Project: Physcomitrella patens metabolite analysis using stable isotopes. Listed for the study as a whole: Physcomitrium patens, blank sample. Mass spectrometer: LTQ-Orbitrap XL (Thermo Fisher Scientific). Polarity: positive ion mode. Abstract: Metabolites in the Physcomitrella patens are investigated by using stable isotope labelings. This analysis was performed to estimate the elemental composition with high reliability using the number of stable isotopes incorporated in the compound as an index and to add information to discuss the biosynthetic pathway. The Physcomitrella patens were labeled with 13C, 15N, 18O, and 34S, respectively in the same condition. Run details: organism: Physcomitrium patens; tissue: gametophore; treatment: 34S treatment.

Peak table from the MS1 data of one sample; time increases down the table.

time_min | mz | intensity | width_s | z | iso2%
22.72 | 734.340 | 1.7e4 | 10 | - | -
22.76 | 181.122 | 1.4e5 | 10 | 1 | -
22.76 | 252.046 | 2.2e4 | 213 | - | -
22.80 | 302.020 | 3.8e4 | 69 | 1 | -
22.80 | 342.155 | 2.1e4 | 10 | - | -
22.84 | 367.160 | 1.3e5 | 10 | 1 | -
22.84 | 349.149 | 5.5e4 | 10 | - | -
22.84 | 421.079 | 2.0e4 | 10 | - | -
22.84 | 404.155 | 1.8e4 | 15 | - | -
22.84 | 331.139 | 1.7e4 | 10 | - | -
22.88 | 404.182 | 7.2e4 | 10 | - | -
22.88 | 234.097 | 7.0e4 | 12 | - | -
22.88 | 577.266 | 1.8e4 | 14 | 1 | -
22.92 | 447.095 | 1.2e5 | 10 | - | -
22.92 | 375.165 | 7.1e4 | 10 | 1 | -
22.92 | 145.122 | 6.5e4 | 12 | - | -
22.92 | 415.158 | 4.8e4 | 12 | - | -
22.92 | 424.218 | 2.3e4 | 12 | 1 | -
22.92 | 357.154 | 2.2e4 | 7 | - | -
22.96 | 748.319 | 5.3e4 | 10 | 1 | -
22.96 | 203.121 | 2.6e4 | 12 | - | -
23.00 | 412.181 | 5.7e4 | 10 | - | -
23.00 | 306.191 | 2.8e4 | 19 | 1 | -
23.00 | 766.386 | 2.1e4 | 15 | 1 | -
23.00 | 377.144 | 2.0e4 | 10 | - | -
23.00 | 532.239 | 1.9e4 | 10 | - | -
23.04 | 722.303 | 5.6e4 | 12 | 1 | -
23.04 | 667.261 | 3.6e4 | 14 | 1 | -
23.09 | 430.171 | 3.4e4 | 12 | - | -
23.13 | 553.286 | 7.3e4 | 12 | 1 | 3
23.13 | 541.264 | 6.4e4 | 12 | 1 | -
23.13 | 523.254 | 3.1e4 | 25 | 1 | -
23.13 | 535.275 | 3.0e4 | 12 | - | -
23.13 | 604.333 | 2.0e4 | 9 | - | -
23.17 | 447.095 | 9.5e4 | 9 | - | -
23.17 | 145.122 | 8.2e4 | 9 | 1 | -
23.17 | 375.165 | 5.8e4 | 9 | - | -
23.17 | 357.155 | 3.1e4 | 9 | - | -
23.17 | 225.061 | 2.8e4 | 42 | - | -
23.17 | 446.087 | 2.2e4 | 9 | - | -
23.17 | 483.072 | 1.8e4 | 9 | - | -
23.27 | 486.218 | 1.1e5 | 11 | 1 | -
23.27 | 360.235 | 7.3e4 | 11 | - | -
23.27 | 360.238 | 6.7e4 | 11 | - | -
23.27 | 469.192 | 5.0e4 | 11 | 1 | -
23.27 | 360.248 | 3.1e4 | 11 | - | -
23.27 | 473.202 | 2.5e4 | 11 | 1 | -
23.31 | 412.218 | 9.5e4 | 11 | 1 | -
23.31 | 354.176 | 5.1e4 | 13 | - | -
23.31 | 449.111 | 5.1e4 | 9 | - | -
23.31 | 231.050 | 4.3e4 | 11 | - | -
23.31 | 440.249 | 3.9e4 | 11 | - | -
23.31 | 249.060 | 3.8e4 | 11 | - | -
23.31 | 434.202 | 2.7e4 | 9 | - | -
23.34 | 761.351 | 1.4e5 | 9 | 1 | -
23.34 | 404.182 | 8.5e4 | 9 | - | -
23.34 | 576.302 | 6.1e4 | 25 | 1 | -
23.34 | 143.118 | 2.6e4 | 11 | - | -
23.38 | 415.160 | 1.2e5 | 11 | 1 | -
23.38 | 433.171 | 7.9e4 | 11 | 1 | -
23.38 | 487.090 | 2.2e4 | 11 | - | -
23.38 | 397.149 | 2.1e4 | 9 | - | -
23.42 | 617.261 | 6.7e4 | 10 | 1 | -
23.42 | 621.256 | 6.5e4 | 11 | 1 | -
23.46 | 1119.260 | 1.2e5 | 10 | 1 | 9
23.46 | 455.191 | 4.9e4 | 10 | - | -
23.46 | 490.229 | 4.6e4 | 10 | - | -
23.49 | 1119.660 | 1.3e5 | 10 | 1 | -
23.49 | 1119.460 | 1.3e5 | 10 | 1 | 17
23.49 | 1119.859 | 1.2e5 | 12 | 1 | -
23.49 | 457.207 | 9.0e4 | 7 | 1 | -
23.49 | 722.304 | 4.6e4 | 12 | 1 | -
23.49 | 101.107 | 4.4e4 | 9 | - | -
23.49 | 1127.444 | 3.8e4 | 11 | - | -
23.49 | 939.538 | 2.8e4 | 7 | - | -
23.49 | 1126.246 | 2.8e4 | 7 | - | -
23.49 | 1393.577 | 2.4e4 | 7 | 2 | -
23.49 | 1126.447 | 2.3e4 | 9 | - | -
23.49 | 309.134 | 2.2e4 | 9 | - | -
23.49 | 197.952 | 1.8e4 | 24 | - | -
23.51 | 1114.663 | 9.2e4 | 9 | - | -
23.51 | 1127.245 | 6.4e4 | 7 | 1 | -
23.51 | 1127.644 | 4.7e4 | 7 | 1 | -
23.51 | 183.190 | 4.3e4 | 5 | - | -
23.51 | 1126.845 | 4.2e4 | 9 | 1 | -
23.51 | 1127.044 | 4.0e4 | 9 | 1 | -
23.51 | 725.168 | 3.5e4 | 11 | 1 | 26
23.51 | 1114.463 | 3.2e4 | 13 | - | -
23.51 | 1126.645 | 2.9e4 | 9 | - | -
23.51 | 367.598 | 2.7e4 | 7 | 2 | -
23.51 | 183.180 | 2.3e4 | 9 | - | -
23.51 | 183.177 | 2.1e4 | 7 | - | -
23.51 | 183.194 | 2.0e4 | 5 | - | -
23.54 | 321.217 | 6.7e4 | 9 | - | -
23.54 | 441.197 | 4.5e4 | 9 | - | -
23.54 | 635.310 | 1.7e4 | 9 | - | -
23.57 | 440.213 | 8.5e4 | 36 | - | -
23.57 | 405.176 | 4.1e4 | 24 | 1 | -
23.57 | 1105.453 | 3.3e4 | 8 | 1 | -
23.57 | 1112.259 | 3.0e4 | 8 | 1 | 85
23.57 | 492.317 | 2.8e4 | 8 | - | -
23.57 | 1105.253 | 2.2e4 | 8 | - | -
23.57 | 1112.658 | 2.1e4 | 12 | 1 | -
23.57 | 201.008 | 1.9e4 | 863 | - | -
23.57 | 1105.653 | 1.8e4 | 10 | - | -
23.57 | 1112.859 | 1.7e4 | 20 | 1 | -
23.61 | 1101.854 | 1.4e5 | 10 | 1 | 12
23.61 | 1101.654 | 1.2e5 | 10 | - | -
23.61 | 1101.455 | 1.1e5 | 8 | - | -
23.61 | 1101.255 | 7.4e4 | 10 | - | -
23.61 | 1100.855 | 3.4e4 | 8 | - | -
23.61 | 1100.656 | 3.3e4 | 6 | - | -
23.61 | 1112.459 | 2.2e4 | 8 | 1 | -
23.61 | 1104.854 | 2.0e4 | 8 | 1 | -
23.64 | 207.138 | 7.3e4 | 10 | - | -
23.64 | 492.244 | 5.1e4 | 18 | - | -
23.64 | 1101.056 | 4.9e4 | 10 | - | -
23.64 | 475.218 | 4.8e4 | 8 | - | -
23.64 | 535.275 | 3.7e4 | 10 | - | -
23.64 | 553.286 | 3.2e4 | 14 | 1 | -
23.64 | 216.551 | 3.2e4 | 8 | - | -
23.64 | 319.140 | 3.2e4 | 16 | - | -
23.64 | 432.095 | 2.0e4 | 11 | - | -
23.68 | 466.192 | 1.2e5 | 11 | 1 | -
23.68 | 431.155 | 3.0e4 | 22 | 1 | -
23.68 | 449.166 | 2.9e4 | 9 | - | -
23.68 | 364.233 | 2.3e4 | 32 | - | -
23.72 | 568.148 | 1.1e5 | 10 | 1 | -
23.72 | 179.143 | 6.0e4 | 10 | 1 | -
23.72 | 437.181 | 5.4e4 | 10 | - | -
23.72 | 231.050 | 5.0e4 | 16 | - | -
23.72 | 249.060 | 2.1e4 | 10 | - | -
23.72 | 495.184 | 1.8e4 | 6 | - | -
23.75 | 455.191 | 8.9e4 | 10 | 1 | -
23.75 | 1107.467 | 2.3e4 | 8 | 1 | -
23.75 | 852.387 | 1.7e4 | 16 | 1 | -
23.78 | 155.107 | 4.2e4 | 18 | - | -
23.78 | 463.126 | 3.8e4 | 12 | 1 | -
23.78 | 635.299 | 3.3e4 | 20 | 1 | -
23.78 | 373.186 | 2.6e4 | 12 | - | -
23.81 | 318.139 | 1.3e5 | 8 | 2 | -
23.81 | 638.281 | 5.9e4 | 24 | - | -
23.81 | 635.247 | 4.4e4 | 20 | 1 | -
23.81 | 404.155 | 2.8e4 | 8 | - | -
23.81 | 454.265 | 2.2e4 | 14 | - | -
23.88 | 365.612 | 1.3e5 | 26 | 2 | -
23.88 | 436.172 | 7.0e4 | 10 | - | -
23.88 | 635.292 | 4.5e4 | 22 | - | -
23.88 | 431.676 | 2.6e4 | 10 | - | -
23.88 | 357.626 | 1.9e4 | 26 | - | -
23.88 | 624.302 | 1.9e4 | 10 | - | -
23.91 | 345.099 | 1.5e5 | 26 | 2 | -
23.91 | 374.145 | 1.3e5 | 10 | 1 | -
23.91 | 452.213 | 7.7e4 | 18 | 1 | -
23.91 | 657.253 | 2.7e4 | 24 | 1 | -
23.91 | 432.674 | 1.9e4 | 10 | - | -
23.95 | 158.003 | 1.5e5 | 43 | - | -
23.95 | 171.149 | 1.3e5 | 184 | - | -
23.95 | 689.191 | 5.9e4 | 26 | 1 | -
23.95 | 1269.537 | 1.9e4 | 20 | - | -
23.98 | 449.166 | 2.8e4 | 10 | - | -
23.98 | 549.182 | 2.2e4 | 6 | - | -
23.98 | 217.147 | 1.9e4 | 17 | - | -
23.98 | 492.244 | 1.9e4 | 8 | - | -
23.98 | 467.195 | 1.9e4 | 8 | - | -
23.98 | 547.186 | 1.8e4 | 8 | - | -
24.01 | 251.185 | 5.1e4 | 23 | 1 | -
24.01 | 412.218 | 3.2e4 | 13 | 1 | -
24.01 | 353.121 | 2.8e4 | 24 | - | -
24.05 | 395.191 | 5.9e4 | 13 | 1 | -
24.05 | 377.181 | 2.1e4 | 10 | - | -
24.08 | 304.139 | 1.9e4 | 11 | - | -
24.08 | 521.202 | 1.9e4 | 8 | - | -
24.08 | 653.246 | 1.8e4 | 13 | 1 | -
24.12 | 351.201 | 2.7e4 | 11 | - | -
24.16 | 416.192 | 6.6e4 | 9 | - | -
24.16 | 366.176 | 5.0e4 | 11 | - | -
24.16 | 335.113 | 4.6e4 | 9 | - | -
24.16 | 425.053 | 3.2e4 | 11 | - | -
24.16 | 231.050 | 2.3e4 | 11 | - | -
24.19 | 651.266 | 1.2e5 | 27 | 1 | 7
24.19 | 213.030 | 1.8e4 | 11 | - | -
24.23 | 417.176 | 3.9e4 | 9 | 1 | -
24.23 | 453.248 | 2.2e4 | 9 | - | -
24.23 | 377.174 | 2.0e4 | 9 | - | -
24.23 | 435.186 | 1.9e4 | 9 | - | -
24.31 | 498.255 | 5.6e4 | 9 | 1 | -
24.31 | 481.228 | 2.6e4 | 9 | - | -
24.31 | 463.217 | 1.9e4 | 9 | - | -
24.31 | 1119.660 | 1.8e4 | 16 | 1 | -
24.35 | 580.333 | 2.1e4 | 14 | 1 | -
24.35 | 382.171 | 1.9e4 | 9 | - | -
24.35 | 426.212 | 1.9e4 | 12 | - | -
24.35 | 1119.460 | 1.8e4 | 16 | - | -
24.35 | 1120.060 | 1.7e4 | 16 | - | -
24.39 | 617.261 | 5.0e4 | 9 | - | -
24.39 | 468.208 | 4.6e4 | 12 | - | -
24.43 | 649.251 | 3.9e4 | 9 | 1 | -
24.47 | 467.214 | 4.4e4 | 9 | - | -
24.47 | 553.286 | 3.6e4 | 12 | - | -
